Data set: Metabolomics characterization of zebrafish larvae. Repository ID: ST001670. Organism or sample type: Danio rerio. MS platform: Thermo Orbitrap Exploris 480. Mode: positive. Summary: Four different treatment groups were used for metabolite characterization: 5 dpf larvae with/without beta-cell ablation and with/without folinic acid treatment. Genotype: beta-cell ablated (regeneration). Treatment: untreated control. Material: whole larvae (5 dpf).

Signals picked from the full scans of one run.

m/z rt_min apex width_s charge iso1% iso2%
805.557 4.68 4.6e6 41 - - -
224.078 4.69 7.4e5 26 1 9 -
804.554 4.72 9.8e6 39 - - -
318.081 4.72 2.8e6 34 - - -
81.045 4.72 2.3e6 6 - - -
881.587 4.72 1.6e6 42 - - -
766.537 4.72 7.9e5 30 1 45 -
111.055 4.77 1.3e6 106 - - -
154.053 4.77 1.0e6 19 - - -
81.045 4.82 2.0e6 7 - - -
85.076 4.85 1.3e6 3 - - -
81.045 4.91 1.7e6 2 - - -
282.120 4.98 5.7e6 28 1 12 -
754.538 4.98 1.2e6 32 1 49 -
830.569 4.99 1.5e7 34 1 53 -
85.076 4.99 2.7e6 3 - - -
124.087 4.99 2.7e6 3 - - -
721.586 4.99 2.3e6 27 1 45 -
245.186 4.99 2.1e6 19 1 12 -
81.045 4.99 2.1e6 10 - - -
98.071 4.99 1.7e6 3 - - -
788.522 4.99 1.7e6 32 - - -
776.559 4.99 9.4e5 34 - - -
789.526 5.03 8.5e5 31 - - -
146.051 5.10 5.1e6 3 - - -
146.064 5.10 1.7e6 7 - - -
146.064 5.14 1.8e6 11 - - -
136.062 5.14 8.8e5 20 - - -
81.045 5.15 2.4e6 4 - - -
124.087 5.16 1.7e6 3 - - -
159.028 5.22 1.0e6 17 - - -
146.051 5.25 1.6e7 9 - - -
85.076 5.26 8.2e5 3 - - -
137.046 5.28 2.9e7 21 1 5 -
145.047 5.28 1.7e6 22 - - -
146.051 5.29 1.6e7 12 - - -
273.084 5.29 1.0e6 16 - - -
792.553 5.31 2.3e6 41 1 53 -
820.585 5.31 1.6e6 37 1 52 -
856.583 5.31 9.2e5 68 1 59 -
81.045 5.34 2.1e6 5 - - -
318.081 5.34 1.2e6 20 - - -
192.159 5.34 9.2e5 10 1 10 -
296.099 5.38 5.4e6 23 1 12 1
194.067 5.40 2.4e6 22 1 9 -
85.076 5.40 1.3e6 3 - - -
730.538 5.40 1.1e6 45 1 43 -
236.078 5.41 3.9e7 26 1 9 -
703.575 5.41 1.0e7 32 1 45 -
220.083 5.47 3.0e6 26 - - -
818.569 5.55 1.3e6 42 - - -
238.077 5.55 9.2e5 25 - - -
475.180 5.56 2.0e6 20 - - -
238.106 5.56 1.2e6 24 - - -
780.554 5.60 4.0e7 37 1 49 18
239.090 5.60 1.9e6 25 - - -
86.729 5.60 1.5e6 37 - - -
165.065 5.60 9.7e5 24 - - -
238.093 5.61 1.4e8 25 1 9 1
260.075 5.62 4.1e6 28 - - -
738.507 5.62 8.9e5 38 1 46 -
192.088 5.63 2.3e6 24 1 10 -
114.066 5.69 9.3e5 26 - - -
164.057 5.72 1.3e7 28 1 7 -
175.062 5.72 1.6e6 28 - - -
166.072 5.74 1.3e6 28 - - -
756.554 5.76 2.9e6 47 1 50 -
832.584 5.82 5.1e6 72 1 56 18
783.571 5.82 2.5e6 40 1 30 -
705.587 5.82 1.9e6 47 - - -
188.067 5.82 1.7e6 18 1 10 -
89.620 5.82 1.6e6 25 - - -
790.575 5.82 1.3e6 54 1 52 -
706.593 5.90 7.8e5 23 - - -
741.591 5.91 2.8e6 14 - - -
759.573 5.93 8.6e5 37 1 34 -
81.045 5.94 2.3e6 26 - - -
742.594 5.97 1.3e6 15 1 28 -
764.522 5.98 3.1e6 39 1 46 14
806.569 6.00 4.2e7 49 1 51 16
758.569 6.00 2.1e6 37 - - -
89.620 6.00 1.5e6 26 - - -
732.554 6.00 1.3e6 41 1 44 13
89.731 6.00 8.2e5 27 - - -
706.539 6.00 8.0e5 37 1 49 -
124.087 6.03 2.8e6 2 - - -
98.071 6.03 2.3e6 3 - - -
276.126 6.12 8.7e5 9 1 17 4
224.114 6.13 1.4e6 15 1 9 -
214.065 6.19 1.1e7 5 1 8 6
231.170 6.19 1.7e6 12 1 12 -
504.172 6.19 1.5e6 5 1 21 6
220.118 6.20 4.1e7 4 1 10 1
230.145 6.20 1.2e7 4 - - -
229.142 6.20 2.0e6 4 - - -
242.100 6.20 1.8e6 4 1 9 -
202.107 6.20 1.3e6 4 1 10 -
314.181 6.21 5.7e6 4 1 13 2
270.155 6.21 2.0e6 3 1 12 -
297.154 6.21 1.9e6 4 1 12 -
